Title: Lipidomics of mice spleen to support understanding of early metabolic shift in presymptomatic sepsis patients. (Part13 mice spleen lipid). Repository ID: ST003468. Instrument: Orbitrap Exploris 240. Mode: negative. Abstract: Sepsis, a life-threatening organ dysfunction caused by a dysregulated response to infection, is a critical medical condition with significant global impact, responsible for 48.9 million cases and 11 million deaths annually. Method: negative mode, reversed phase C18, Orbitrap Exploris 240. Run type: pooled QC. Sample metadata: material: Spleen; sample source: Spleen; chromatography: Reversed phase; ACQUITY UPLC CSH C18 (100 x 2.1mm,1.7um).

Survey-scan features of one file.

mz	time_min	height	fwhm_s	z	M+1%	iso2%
804.014	3.65	6.3e5	5	1	65	79
793.985	3.65	3.9e5	5	1	59	102
219.845	3.67	5.1e5	11	-	-	-
221.842	3.67	3.1e5	11	-	-	-
207.837	3.67	2.9e5	10	-	-	-
828.095	3.70	2.1e6	16	-	-	-
521.081	3.71	3.0e6	5	1	38	35
830.095	3.71	1.2e6	12	-	-	-
579.071	3.71	1.2e6	5	-	-	-
299.026	3.71	5.5e5	7	-	-	-
611.132	3.72	1.0e6	7	1	51	-
657.138	3.72	7.0e5	4	-	-	-
814.031	3.72	6.7e5	18	-	-	-
507.121	3.73	2.8e6	6	-	-	-
763.157	3.73	1.3e6	5	-	-	-
865.502	3.73	1.3e6	5	1	63	-
765.153	3.73	1.1e6	5	-	-	-
821.116	3.73	9.8e5	3	1	70	-
671.099	3.73	8.7e5	3	-	-	-
868.049	3.73	6.9e5	12	1	70	-
812.100	3.73	5.9e5	7	-	-	-
773.068	3.73	5.9e5	5	-	-	-
1420.264	3.74	3.1e6	6	1	140	-
299.043	3.74	2.6e6	5	1	31	-
317.072	3.74	2.2e6	3	-	-	-
709.169	3.74	2.0e6	4	1	62	28
731.066	3.74	2.0e6	5	1	61	54
433.102	3.74	1.3e6	5	-	-	-
827.061	3.74	9.3e5	5	-	-	-
846.011	3.74	9.1e5	18	1	70	-
849.122	3.74	9.1e5	8	-	-	-
325.184	3.74	8.8e5	6	-	-	-
359.083	3.74	8.8e5	3	-	-	-
850.123	3.74	8.2e5	5	-	-	-
773.185	3.74	8.2e5	5	-	-	-
432.104	3.74	6.8e5	5	-	-	-
311.169	3.74	6.5e5	6	-	-	-
831.045	3.74	6.0e5	16	-	-	-
832.045	3.74	5.1e5	9	-	-	-
812.033	3.76	2.6e6	18	1	48	-
754.178	3.76	2.4e6	5	-	-	-
203.074	3.76	1.8e6	4	-	-	-
746.167	3.76	1.6e6	6	1	69	41
746.119	3.76	1.4e6	5	1	65	45
391.091	3.76	1.3e6	5	-	-	-
764.157	3.76	1.2e6	5	-	-	-
505.051	3.76	1.2e6	5	-	-	-
784.098	3.76	9.8e5	5	-	-	-
783.096	3.76	9.7e5	6	-	-	-
201.071	3.76	7.9e5	5	-	-	-
243.053	3.76	6.8e5	5	-	-	-
227.492	3.76	6.7e5	5	-	-	-
857.057	3.76	6.5e5	6	-	-	-
823.062	3.76	5.6e5	18	-	-	-
845.014	3.76	5.5e5	15	-	-	-
745.117	3.77	1.5e6	6	-	-	-
431.104	3.77	1.2e6	5	-	-	-
373.045	3.77	9.4e5	7	-	-	-
508.122	3.77	7.2e5	6	-	-	-
446.085	3.78	1.1e6	6	-	-	-
655.069	3.78	8.3e5	6	1	60	-
509.119	3.78	4.7e5	6	-	-	-
445.084	3.79	2.3e6	6	-	-	-
565.109	3.79	1.3e6	5	-	-	-
656.160	3.79	7.1e5	9	-	-	-
841.172	3.79	4.5e5	3	-	-	-
443.247	3.80	8.0e5	5	-	-	-
715.126	3.81	2.2e6	4	-	-	-
829.097	3.81	1.3e6	16	-	-	-
645.130	3.81	1.2e6	4	1	53	69
717.125	3.81	1.0e6	4	-	-	-
754.076	3.82	5.0e5	5	-	-	-
655.159	3.83	1.2e6	7	-	-	-
844.015	3.83	6.3e5	16	-	-	-
657.161	3.83	4.2e5	4	1	44	-
871.048	3.83	2.9e5	5	-	-	-
833.041	3.84	4.0e5	12	1	76	44
731.066	3.85	7.1e5	5	-	-	-
732.066	3.85	5.6e5	5	1	67	27
641.107	3.86	7.7e5	5	1	54	45
721.127	3.88	2.6e6	3	1	62	82
748.146	3.88	1.3e6	5	1	66	61
505.051	3.88	1.2e6	5	1	43	29
685.151	3.88	9.0e5	4	1	62	49
667.141	3.88	7.4e5	5	1	61	37
784.068	3.89	2.6e6	4	1	56	44
821.117	3.89	5.2e5	5	1	67	58
711.148	3.89	3.4e5	4	1	59	53
795.983	3.90	3.9e5	5	1	68	41
793.985	3.90	3.0e5	8	1	78	-
705.097	3.91	5.7e5	8	1	63	76
804.014	3.91	4.6e5	5	1	54	67
935.107	3.91	3.5e5	7	1	71	55
841.502	3.93	1.2e6	4	1	53	18
722.149	3.93	4.9e5	4	-	-	-
831.094	3.95	1.7e6	4	1	65	52
783.114	3.95	1.1e6	5	1	61	33
841.987	3.95	7.9e5	3	1	59	-
839.990	3.95	6.5e5	4	1	75	-
850.015	3.95	5.1e5	4	1	51	73
831.960	3.96	4.2e5	3	1	54	69
723.147	3.96	2.9e5	3	1	63	-
734.018	3.97	5.5e5	5	-	-	-
746.046	3.97	5.4e5	5	-	-	-
736.017	3.97	5.2e5	5	-	-	-
579.070	3.99	3.8e5	7	-	-	-
797.126	4.02	7.9e5	5	1	65	-
875.143	4.02	6.6e5	4	1	64	48
867.517	4.02	4.1e5	4	1	48	-
249.978	4.02	3.0e5	8	-	-	-
685.151	4.03	3.1e6	5	1	63	46
667.141	4.03	2.9e6	5	1	66	44
202.079	4.03	2.2e6	8	1	10	-
821.116	4.03	1.8e6	3	1	78	62
849.110	4.03	1.7e6	4	1	64	59
744.137	4.03	1.5e6	5	1	76	42
743.139	4.03	1.2e6	4	-	-	-
444.106	4.03	7.7e5	3	1	17	91
203.087	4.03	6.4e5	5	-	-	-
523.061	4.03	5.1e5	4	1	39	-
1372.311	4.03	4.2e5	3	1	95	81
965.080	4.03	3.1e5	6	1	51	47
1371.307	4.03	3.1e5	3	-	-	-
993.380	4.03	3.1e5	4	1	90	59
235.926	4.03	2.9e5	23	-	-	-
711.148	4.04	5.6e5	5	1	56	81
645.101	4.04	3.5e5	3	-	-	-
663.088	4.04	3.3e5	5	1	53	43
203.074	4.04	3.3e5	4	-	-	-
784.068	4.05	3.1e6	5	1	58	44
725.122	4.05	2.8e6	7	1	46	-
817.502	4.05	2.3e6	5	1	51	18
935.108	4.06	4.3e5	8	1	65	66
731.155	4.08	1.5e6	4	1	69	48
814.016	4.08	4.5e5	3	1	50	-
903.152	4.09	6.7e5	5	1	85	67
922.078	4.09	6.6e5	5	1	86	102
871.164	4.09	3.0e5	5	1	70	41
828.095	4.11	2.4e6	5	1	62	52
521.082	4.11	2.2e6	5	1	48	32
719.149	4.11	1.9e6	5	1	61	55
593.122	4.11	1.5e6	5	1	46	-
746.167	4.11	3.8e5	5	1	51	-
868.049	4.11	3.7e5	5	1	77	87
611.133	4.11	3.5e5	6	-	-	-
804.142	4.11	2.8e5	4	-	-	-
461.116	4.12	1.4e6	6	1	43	25
669.118	4.12	1.2e6	5	1	64	45
445.085	4.12	1.2e6	12	-	-	-
224.027	4.12	1.1e6	5	1	9	-
298.047	4.12	1.0e6	5	-	-	-
371.066	4.12	9.8e5	5	1	33	17
225.025	4.12	7.9e5	5	-	-	-
299.043	4.12	6.7e5	5	1	15	-
659.157	4.12	4.3e5	10	-	-	-
831.043	4.12	3.0e5	5	1	71	88
723.147	4.14	5.7e5	11	-	-	-
844.035	4.14	4.5e5	4	1	80	-
1361.278	4.14	4.2e5	3	1	107	71
1350.247	4.14	3.6e5	4	1	134	-
299.027	4.14	3.4e5	5	-	-	-
1360.278	4.14	2.9e5	4	-	-	-
655.068	4.15	1.6e6	4	1	57	43
667.194	4.15	1.2e6	4	1	55	31
815.081	4.15	8.9e5	5	1	69	64
834.004	4.15	8.6e5	5	1	73	84
711.162	4.15	7.5e5	5	1	56	-
859.110	4.15	7.4e5	6	1	70	55
781.094	4.15	6.8e5	4	1	77	96
772.134	4.15	3.6e5	5	1	52	61
808.107	4.15	3.2e5	6	1	66	49
791.127	4.15	3.0e5	5	1	80	52
768.109	4.16	1.3e6	4	1	53	39
1300.293	4.16	3.6e5	4	1	107	-
357.013	4.16	3.4e5	6	1	32	20
789.139	4.16	3.3e5	5	-	-	-
732.177	4.16	3.2e5	5	-	-	-
706.109	4.16	3.0e5	5	-	-	-
753.207	4.16	2.9e5	5	1	61	38
800.036	4.16	2.8e5	6	1	54	47
758.080	4.17	2.8e6	5	1	57	74
752.047	4.17	1.3e6	5	1	42	16
740.021	4.17	1.2e6	5	1	48	45
738.021	4.17	1.0e6	6	1	53	-
1290.264	4.17	5.4e5	5	1	106	-
645.130	4.18	8.9e5	12	1	56	66
732.066	4.18	6.1e5	5	-	-	-
754.080	4.18	4.2e5	8	1	55	66
734.064	4.18	3.0e5	5	-	-	-
798.034	4.18	2.9e5	6	-	-	-
744.048	4.19	1.1e6	7	1	59	80
713.147	4.19	6.3e5	3	1	69	37
728.120	4.19	3.4e5	13	-	-	-
734.018	4.20	9.9e5	6	1	61	99
724.148	4.21	3.2e5	10	-	-	-
654.302	4.23	3.9e5	5	1	31	-
804.015	4.23	3.0e5	8	1	64	56
669.120	4.24	1.0e6	9	1	60	43
579.070	4.24	7.4e5	5	1	51	35
846.009	4.24	4.4e5	4	1	57	51
